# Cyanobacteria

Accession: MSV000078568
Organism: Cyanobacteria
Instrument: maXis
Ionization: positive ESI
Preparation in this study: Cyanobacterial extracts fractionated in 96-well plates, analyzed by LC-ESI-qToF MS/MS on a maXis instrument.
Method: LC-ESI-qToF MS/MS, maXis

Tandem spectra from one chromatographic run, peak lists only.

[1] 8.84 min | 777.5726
s >25%: m/z 497.3091 498.3096 521.3087
m 5-25%: m/z 185.0390 239.2327 243.0775 313.2749 337.2729 522.3098 774.5394

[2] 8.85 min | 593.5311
s >25%: m/z 313.2711 337.2734 575.5015
m 5-25%: m/z 95.0844 123.1195 137.1321 245.2276 314.2748 338.2748 576.5054

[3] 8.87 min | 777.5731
s >25%: m/z 497.3076 498.3138 521.3074
m 5-25%: m/z 185.0398 243.0826 313.2707 337.2707 499.3171 522.3102 523.3105

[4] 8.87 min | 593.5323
s >25%: m/z 313.2712 337.2720 338.2754 575.5024
m 5-25%: m/z 133.0786 263.2313 264.2410 314.2758 576.5024 577.5170

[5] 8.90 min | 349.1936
s >25%: m/z 122.0548 126.0649 209.0362 232.8605 235.1317 281.9005 293.2709 304.2271 311.2307 347.2479

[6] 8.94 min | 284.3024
s >25%: m/z 64.9946 97.0970 125.0993 155.0150 183.1667 203.0260 215.0466 224.0739 257.0284 268.2981

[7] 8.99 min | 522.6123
s >25%: m/z 111.0439 270.3144 271.3253 279.8694 281.1761 320.8713 404.6756 519.3428 519.8282 520.3502

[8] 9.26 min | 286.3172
s >25%: m/z 101.8809 113.0580 174.9405 201.0822 202.8954 220.9285 232.8698 235.0770 269.2997 284.2914

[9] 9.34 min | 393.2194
s >25%: m/z 127.0484 133.0790 149.0218 227.9494 293.1428 307.2632 312.1774 318.0563 324.8827 362.6858

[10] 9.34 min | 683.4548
s >25%: m/z 133.0882 158.9616 226.9482 275.1425 301.1191 324.9365 329.2415 391.9152 567.6391 679.4486

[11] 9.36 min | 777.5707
s >25%: m/z 175.1097 226.9511 304.8884 337.3039 497.2994 521.3135 576.8756 775.4504 775.5519 775.7459

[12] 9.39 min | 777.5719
s >25%: m/z 226.9488 282.8914 288.9268 313.2654 430.9168 497.3123 498.3036 521.3088 617.5203 775.4394
